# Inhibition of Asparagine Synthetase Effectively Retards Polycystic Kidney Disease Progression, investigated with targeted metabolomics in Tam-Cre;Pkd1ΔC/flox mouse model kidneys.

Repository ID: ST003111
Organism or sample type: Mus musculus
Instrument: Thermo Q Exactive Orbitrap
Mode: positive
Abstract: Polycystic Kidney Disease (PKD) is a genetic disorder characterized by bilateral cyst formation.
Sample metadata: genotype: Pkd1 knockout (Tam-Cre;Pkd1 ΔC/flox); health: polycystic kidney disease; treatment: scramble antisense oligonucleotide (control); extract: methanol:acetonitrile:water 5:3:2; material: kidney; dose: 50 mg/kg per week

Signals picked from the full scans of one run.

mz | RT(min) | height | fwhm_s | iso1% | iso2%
121.069 | 0.60 | 7.5e5 | 2 | - | -
167.013 | 0.60 | 6.6e5 | 2 | - | -
99.531 | 0.60 | 6.2e5 | 2 | - | -
123.594 | 0.60 | 5.7e5 | 3 | - | -
116.071 | 0.60 | 5.2e5 | 1 | - | -
298.097 | 0.60 | 4.6e5 | 1 | - | -
143.997 | 0.60 | 4.0e5 | 1 | - | -
239.967 | 0.60 | 3.3e5 | 1 | - | -
191.139 | 0.60 | 3.2e5 | 2 | - | -
295.150 | 0.60 | 3.0e5 | 1 | - | -
279.155 | 0.60 | 2.9e5 | 1 | - | -
202.629 | 0.60 | 2.9e5 | 1 | - | -
212.103 | 0.60 | 2.7e5 | 2 | - | -
115.087 | 0.60 | 2.6e5 | 1 | - | -
241.130 | 0.60 | 2.2e5 | 1 | - | -
91.028 | 0.60 | 2.1e5 | 2 | - | -
72.081 | 0.60 | 2.1e5 | 3 | - | -
291.155 | 0.60 | 2.0e5 | 1 | - | -
114.061 | 0.60 | 1.9e5 | 2 | - | -
163.108 | 0.60 | 1.9e5 | 1 | - | -
138.108 | 0.60 | 1.8e5 | 2 | - | -
129.102 | 0.60 | 1.8e5 | 2 | - | -
257.977 | 0.60 | 1.8e5 | 1 | - | -
114.073 | 0.60 | 1.6e5 | 1 | - | -
84.960 | 0.60 | 1.6e5 | 1 | - | -
110.542 | 0.60 | 1.5e5 | 3 | - | -
88.023 | 0.60 | 1.4e5 | 3 | - | -
293.171 | 0.60 | 1.4e5 | 1 | - | -
262.140 | 0.60 | 1.3e5 | 1 | - | -
82.022 | 0.60 | 1.1e5 | 2 | - | -
321.166 | 0.60 | 1.0e5 | 1 | - | -
161.128 | 0.61 | 9.9e5 | 3 | 8 | -
215.088 | 0.61 | 7.7e5 | 1 | - | -
229.155 | 0.61 | 1.6e5 | 2 | - | -
89.107 | 0.61 | 1.5e5 | 2 | - | -
204.957 | 0.61 | 1.1e6 | 1 | - | -
331.148 | 0.61 | 5.9e5 | 2 | - | -
237.070 | 0.61 | 3.4e5 | 1 | - | -
305.057 | 0.61 | 3.0e5 | 1 | - | -
152.947 | 0.61 | 2.1e5 | 2 | - | -
373.044 | 0.61 | 2.0e5 | 1 | - | -
272.944 | 0.62 | 1.6e6 | 1 | 12 | 14
408.919 | 0.62 | 8.2e5 | 1 | 14 | -
340.932 | 0.62 | 7.6e5 | 1 | - | -
476.907 | 0.62 | 5.5e5 | 1 | - | -
288.922 | 0.62 | 4.8e5 | 1 | - | -
544.894 | 0.62 | 4.6e5 | 1 | - | -
220.935 | 0.62 | 4.5e5 | 1 | - | -
424.894 | 0.62 | 3.8e5 | 1 | - | -
288.918 | 0.62 | 3.5e5 | 1 | - | -
560.869 | 0.62 | 2.8e5 | 1 | - | -
680.869 | 0.62 | 2.8e5 | 1 | - | -
372.882 | 0.62 | 2.7e5 | 2 | - | -
356.906 | 0.62 | 2.7e5 | 1 | - | -
696.844 | 0.62 | 2.4e5 | 1 | - | -
236.907 | 0.62 | 1.8e5 | 2 | - | -
748.857 | 0.62 | 1.8e5 | 1 | - | -
155.079 | 0.62 | 1.5e5 | 2 | - | -
320.218 | 0.62 | 1.4e5 | 3 | - | -
290.916 | 0.62 | 9.1e4 | 1 | - | -
169.095 | 0.62 | 1.7e6 | 2 | 6 | -
327.052 | 0.62 | 1.2e6 | 2 | - | -
259.064 | 0.62 | 8.1e5 | 2 | - | -
395.039 | 0.62 | 6.4e5 | 2 | - | -
463.026 | 0.62 | 6.1e5 | 2 | - | -
304.895 | 0.62 | 4.5e5 | 2 | - | -
177.061 | 0.62 | 3.5e5 | 2 | - | -
612.882 | 0.62 | 3.3e5 | 1 | - | -
353.129 | 0.62 | 3.1e5 | 2 | - | -
492.882 | 0.62 | 2.9e5 | 1 | - | -
440.869 | 0.62 | 2.9e5 | 2 | - | -
628.857 | 0.62 | 2.7e5 | 1 | - | -
158.165 | 0.62 | 2.1e5 | 2 | - | -
508.857 | 0.62 | 2.1e5 | 2 | - | -
421.117 | 0.62 | 1.9e5 | 2 | - | -
576.844 | 0.62 | 1.8e5 | 2 | - | -
712.819 | 0.62 | 1.7e5 | 1 | - | -
644.832 | 0.62 | 1.6e5 | 2 | - | -
780.807 | 0.62 | 1.5e5 | 1 | - | -
675.953 | 0.62 | 1.4e5 | 1 | - | -
320.868 | 0.62 | 1.3e5 | 2 | - | -
140.068 | 0.62 | 1.0e5 | 2 | - | -
174.160 | 0.62 | 8.4e4 | 2 | - | -
624.926 | 0.62 | 7.9e4 | 1 | - | -
425.215 | 0.62 | 2.0e6 | 3 | 22 | -
355.155 | 0.62 | 1.4e6 | 2 | 14 | -
178.059 | 0.62 | 1.0e6 | 2 | - | -
531.014 | 0.62 | 5.7e5 | 2 | - | -
599.001 | 0.62 | 4.6e5 | 2 | - | -
778.838 | 0.62 | 3.9e5 | 2 | - | -
336.016 | 0.62 | 3.8e5 | 2 | - | -
666.989 | 0.62 | 3.6e5 | 2 | - | -
275.038 | 0.62 | 2.6e5 | 2 | - | -
268.028 | 0.62 | 2.3e5 | 2 | - | -
404.003 | 0.62 | 2.2e5 | 2 | - | -
668.870 | 0.62 | 2.1e5 | 1 | - | -
726.907 | 0.62 | 1.6e5 | 1 | - | -
768.887 | 0.62 | 1.6e5 | 1 | - | -
818.938 | 0.62 | 1.5e5 | 1 | - | -
183.110 | 0.62 | 1.3e5 | 2 | - | -
456.844 | 0.62 | 1.2e5 | 1 | - | -
381.023 | 0.62 | 1.0e5 | 1 | - | -
516.998 | 0.62 | 1.0e5 | 1 | - | -
702.864 | 0.63 | 2.2e6 | 2 | 12 | -
770.851 | 0.63 | 1.5e6 | 2 | 12 | -
838.839 | 0.63 | 1.1e6 | 2 | 17 | -
205.155 | 0.63 | 8.5e5 | 2 | - | -
200.041 | 0.63 | 8.3e5 | 2 | - | -
207.051 | 0.63 | 7.3e5 | 2 | - | -
170.092 | 0.63 | 6.8e5 | 4 | - | -
684.844 | 0.63 | 6.5e5 | 2 | - | -
820.819 | 0.63 | 5.9e5 | 1 | - | -
343.025 | 0.63 | 5.5e5 | 2 | - | -
906.826 | 0.63 | 5.4e5 | 2 | - | -
642.863 | 0.63 | 4.9e5 | 2 | - | -
355.058 | 0.63 | 4.7e5 | 2 | - | -
744.845 | 0.63 | 4.4e5 | 2 | - | -
546.988 | 0.63 | 3.7e5 | 2 | - | -
246.181 | 0.63 | 3.7e5 | 3 | - | -
479.000 | 0.63 | 3.5e5 | 2 | - | -
812.832 | 0.63 | 3.4e5 | 2 | - | -
930.787 | 0.63 | 3.1e5 | 1 | - | -
608.869 | 0.63 | 2.9e5 | 1 | - | -
614.975 | 0.63 | 2.6e5 | 2 | - | -
682.963 | 0.63 | 2.5e5 | 2 | - | -
846.825 | 0.63 | 2.4e5 | 1 | - | -
365.193 | 0.63 | 2.3e5 | 3 | - | -
539.978 | 0.63 | 2.2e5 | 2 | - | -
736.857 | 0.63 | 2.0e5 | 1 | - | -
135.003 | 0.63 | 1.8e5 | 2 | - | -
632.913 | 0.63 | 1.7e5 | 1 | - | -
708.887 | 0.63 | 1.6e5 | 1 | - | -
719.339 | 0.63 | 1.6e5 | 2 | - | -
600.882 | 0.63 | 1.6e5 | 1 | - | -
750.951 | 0.63 | 1.6e5 | 2 | - | -
742.881 | 0.63 | 1.6e5 | 1 | - | -
974.813 | 0.63 | 1.5e5 | 1 | - | -
607.965 | 0.63 | 1.4e5 | 1 | - | -
821.321 | 0.63 | 1.4e5 | 1 | - | -
209.078 | 0.63 | 1.3e5 | 2 | - | -
279.129 | 0.63 | 1.3e5 | 1 | - | -
449.011 | 0.63 | 1.2e5 | 1 | - | -
152.068 | 0.63 | 1.2e5 | 2 | - | -
138.600 | 0.63 | 1.1e5 | 4 | - | -
419.977 | 0.63 | 1.1e5 | 1 | - | -
489.104 | 0.63 | 1.0e5 | 1 | - | -
190.157 | 0.63 | 8.2e4 | 2 | - | -
734.812 | 0.63 | 2.2e6 | 2 | 20 | 15
281.107 | 0.63 | 1.9e6 | 2 | 11 | -
802.799 | 0.63 | 1.8e6 | 1 | 21 | 13
854.813 | 0.63 | 1.5e6 | 2 | 16 | 10
197.101 | 0.63 | 1.4e6 | 2 | - | -
219.083 | 0.63 | 1.3e6 | 2 | 6 | -
870.787 | 0.63 | 1.2e6 | 1 | 18 | -
478.836 | 0.63 | 1.1e6 | 1 | - | -
692.831 | 0.63 | 1.1e6 | 1 | 28 | -
726.825 | 0.63 | 8.7e5 | 1 | - | -
922.800 | 0.63 | 8.6e5 | 1 | 20 | -
818.773 | 0.63 | 8.1e5 | 1 | - | -
700.818 | 0.63 | 7.9e5 | 1 | 32 | -
938.774 | 0.63 | 7.9e5 | 1 | - | -
760.818 | 0.63 | 7.6e5 | 1 | 36 | -
794.812 | 0.63 | 7.3e5 | 1 | 26 | -
658.837 | 0.63 | 6.5e5 | 1 | - | -
768.805 | 0.63 | 6.3e5 | 1 | 41 | -
776.792 | 0.63 | 6.2e5 | 1 | 37 | -
752.831 | 0.63 | 6.2e5 | 2 | 26 | -
828.806 | 0.63 | 6.0e5 | 1 | 36 | -
676.857 | 0.63 | 5.6e5 | 2 | - | -
742.798 | 0.63 | 5.2e5 | 1 | 39 | -
396.872 | 0.63 | 5.1e5 | 2 | - | -
896.793 | 0.63 | 4.7e5 | 1 | - | -
710.851 | 0.63 | 4.6e5 | 2 | - | -
836.793 | 0.63 | 4.5e5 | 1 | 49 | -
954.748 | 0.63 | 4.4e5 | 1 | - | -
810.786 | 0.63 | 4.3e5 | 1 | 59 | -
624.844 | 0.63 | 4.1e5 | 1 | - | -
862.799 | 0.63 | 4.0e5 | 1 | 47 | -
287.070 | 0.63 | 3.9e5 | 2 | - | -
616.856 | 0.63 | 3.9e5 | 2 | - | -
888.806 | 0.63 | 3.8e5 | 1 | - | -
844.779 | 0.63 | 3.6e5 | 1 | - | -
491.033 | 0.63 | 3.6e5 | 2 | - | -
328.885 | 0.63 | 3.6e5 | 2 | - | -
216.015 | 0.63 | 3.4e5 | 2 | - | -
632.830 | 0.63 | 3.0e5 | 1 | - | -
411.013 | 0.63 | 3.0e5 | 2 | - | -
211.142 | 0.63 | 2.9e5 | 2 | - | -
904.780 | 0.63 | 2.9e5 | 1 | - | -
559.020 | 0.63 | 2.7e5 | 2 | - | -
423.045 | 0.63 | 2.6e5 | 2 | - | -
912.767 | 0.63 | 2.4e5 | 1 | - | -
693.332 | 0.63 | 2.4e5 | 1 | 126 | -
371.031 | 0.63 | 2.3e5 | 2 | - | -
880.819 | 0.63 | 2.3e5 | 1 | - | -
176.936 | 0.63 | 2.2e5 | 1 | - | -
471.990 | 0.63 | 2.2e5 | 2 | - | -
769.307 | 0.63 | 2.1e5 | 1 | 122 | -
627.008 | 0.63 | 1.9e5 | 2 | - | -
685.346 | 0.63 | 1.9e5 | 1 | - | -
